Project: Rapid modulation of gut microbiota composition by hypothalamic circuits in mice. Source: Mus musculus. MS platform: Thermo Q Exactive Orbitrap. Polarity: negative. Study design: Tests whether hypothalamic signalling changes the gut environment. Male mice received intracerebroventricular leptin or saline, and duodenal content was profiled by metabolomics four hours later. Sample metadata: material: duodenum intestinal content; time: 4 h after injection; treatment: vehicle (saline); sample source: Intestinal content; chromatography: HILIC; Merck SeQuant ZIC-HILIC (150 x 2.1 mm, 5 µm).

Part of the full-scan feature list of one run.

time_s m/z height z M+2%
302 84.9912 6.7e4 - -
305 390.0978 9.5e5 1 -
305 333.0941 7.7e5 1 -
305 111.0214 7.1e5 - -
305 357.0554 5.3e5 - -
305 151.0332 5.3e5 - -
305 487.1311 4.4e5 - -
305 539.1807 2.9e5 1 -
305 664.3030 2.8e5 1 -
305 371.0059 2.8e5 - -
305 200.0570 2.6e5 - -
305 325.0416 2.4e5 - -
305 110.0261 1.8e5 - -
305 177.0349 1.7e5 - -
305 244.0593 1.6e5 - -
305 152.0363 1.3e5 - -
305 140.0365 1.3e5 - -
305 265.0188 1.1e5 - -
305 417.0791 1.1e5 - -
305 72.2684 1.0e5 - -
305 228.0517 8.8e4 - -
305 278.9693 7.9e4 - -
305 362.1026 7.3e4 - -
305 115.0018 6.6e4 - -
305 152.0000 4.5e4 - -
308 214.0224 9.0e5 - -
308 187.0037 2.5e5 - -
308 108.0215 2.0e5 - -
308 298.0617 1.7e5 - -
308 72.9932 1.3e5 - -
308 317.0107 1.2e5 - -
308 126.0322 1.0e5 - -
311 133.0112 9.1e5 - -
311 197.0324 3.3e5 - -
311 133.0058 1.7e5 - -
311 118.0173 7.1e4 - -
311 68.9937 4.8e4 - -
314 133.0224 3.1e5 - -
314 133.0562 2.1e5 - -
314 91.9905 1.6e5 - -
314 132.9757 1.4e5 - -
314 133.0267 9.7e4 - -
314 133.0327 6.9e4 - -
314 182.9233 5.4e4 - -
318 444.3331 7.2e5 - -
318 173.0576 7.1e5 - -
318 267.0356 5.6e5 - -
318 111.0102 2.7e5 - -
318 85.0300 2.3e5 - -
318 255.2327 1.2e5 - -
318 188.0935 1.2e5 - -
318 133.0002 4.7e4 - -
321 163.0623 1.5e5 - -
321 133.0579 1.2e5 - -
321 147.0330 9.0e4 - -
321 118.9054 4.6e4 - -
321 84.9436 2.3e4 - -
324 132.8691 6.5e5 - -
324 136.8643 1.5e5 - -
324 136.0529 5.3e4 - -
327 660.3065 2.8e5 - -
327 180.9918 1.7e5 - -
327 193.0185 4.9e4 - -
327 161.0470 4.3e4 - -
331 239.9975 1.5e5 - -
331 706.3141 8.1e4 1 -
331 648.3074 5.4e4 - -
331 82.9466 4.5e4 - -
331 137.0003 4.2e4 - -
331 180.0345 3.9e4 - -
331 88.0046 3.4e4 - -
334 168.9823 1.3e5 - -
334 301.1576 5.6e4 - -
334 114.9911 5.0e4 - -
337 514.3168 5.1e5 - -
337 172.0989 3.5e4 - -
337 228.9020 3.2e4 - -
340 439.1064 5.1e4 - -
340 498.2493 4.1e4 - -
340 91.0202 3.5e4 - -
340 71.7952 3.1e4 - -
343 514.3586 9.8e4 - -
347 128.5745 5.5e5 - -
347 515.3194 2.7e5 - -
347 128.8252 1.3e5 - -
347 474.1481 1.3e5 - -
347 513.9748 9.9e4 - -
347 271.1278 7.5e4 - -
350 556.3326 1.7e5 - -
350 408.0907 1.7e5 - -
350 547.2939 7.9e4 - -
350 337.0391 5.9e4 - -
353 189.0048 7.4e4 - -
353 79.9564 3.7e4 - -
357 229.0034 5.4e5 - -
357 134.8959 3.6e4 - -
360 317.0065 1.3e5 - -
360 90.9853 3.6e4 - -
360 222.0272 2.7e4 - -
363 68.9958 8.0e5 - -
363 336.1123 9.9e4 - -
363 269.0093 7.6e4 - -
363 102.0206 5.8e4 - -
363 114.0208 3.1e4 - -
363 126.9304 2.8e4 - -
366 175.0258 7.1e5 1 -
366 154.9998 7.0e5 - -
366 204.0341 5.8e5 - -
366 528.2626 4.2e5 - -
366 182.9829 2.8e5 - -
366 185.0231 2.7e5 - -
366 182.9981 2.3e5 - -
366 325.0414 2.3e5 - -
366 267.0356 2.2e5 - -
366 231.9319 2.1e5 - -
366 147.0308 1.8e5 - -
366 169.0517 1.5e5 - -
366 83.0256 1.4e5 - -
366 96.0100 1.2e5 - -
366 212.0419 1.2e5 - -
366 183.0052 9.8e4 - -
366 238.0206 8.5e4 - -
366 128.9843 7.8e4 - -
366 258.0439 7.8e4 - -
366 267.0289 6.7e4 - -
366 137.0367 6.5e4 - -
366 128.0190 6.4e4 - -
366 212.9997 6.4e4 - -
366 127.0162 6.3e4 - -
366 84.0096 6.1e4 - -
366 138.0321 6.0e4 - -
366 118.9054 5.5e4 - -
366 124.0164 5.1e4 - -
366 172.0274 5.1e4 - -
366 118.0173 4.8e4 - -
366 126.0574 4.8e4 - -
366 152.9875 4.7e4 - -
366 109.0419 3.8e4 - -
366 96.9610 3.5e4 - -
366 137.9679 3.3e4 - -
366 80.9653 3.2e4 - -
366 91.0212 2.8e4 - -
370 266.0628 6.7e5 - -
370 254.0154 6.2e5 - -
370 239.0443 5.6e5 - -
370 71.0139 4.2e5 - -
370 173.0576 4.1e5 - -
370 134.8664 3.7e5 - -
370 136.8642 2.1e5 - -
370 211.0022 1.3e5 - -
370 133.0226 1.1e5 - -
370 132.9742 9.0e4 - -
370 72.9933 8.0e4 - -
370 457.2360 7.0e4 - -
370 85.0300 7.0e4 - -
370 140.0113 6.3e4 - -
370 100.9345 5.7e4 - -
370 101.0255 5.6e4 - -
370 165.0316 5.0e4 - -
370 117.0571 4.9e4 - -
370 305.0451 4.9e4 - -
370 73.9708 4.2e4 - -
370 138.8613 3.9e4 - -
370 137.0257 3.7e4 - -
370 110.0009 3.4e4 - -
370 228.9018 3.2e4 - -
370 193.0363 3.1e4 - -
370 304.2361 2.8e4 - -
370 116.9085 2.8e4 - -
373 718.3608 7.6e5 1 -
373 762.3889 7.5e5 1 -
373 226.0574 4.9e5 - -
373 201.0357 4.4e5 - -
373 283.0702 1.6e5 - -
373 228.9826 1.4e5 - -
373 648.3079 1.3e5 - -
373 707.3167 1.1e5 - -
373 191.0206 8.5e4 - -
373 145.0630 8.4e4 - -
373 144.9930 7.7e4 - -
373 163.0624 7.2e4 - -
373 84.9912 4.6e4 - -
373 90.9950 4.2e4 - -
373 174.0418 3.4e4 - -
373 223.0465 3.3e4 - -
373 69.0094 2.5e4 - -
376 759.2911 1.1e5 - -
376 742.5394 6.1e4 - -
376 313.2387 4.6e4 - -
376 79.9562 4.0e4 - -
376 88.0046 3.7e4 - -
376 220.9629 3.4e4 - -
380 514.2451 9.3e5 1 -
380 509.2885 2.2e5 - -
380 91.9908 1.6e5 - -
380 280.6219 1.1e5 - -
380 244.0940 8.8e4 - -
380 92.9755 5.6e4 - -
380 525.2698 5.2e4 - -
380 71.7951 2.7e4 - -
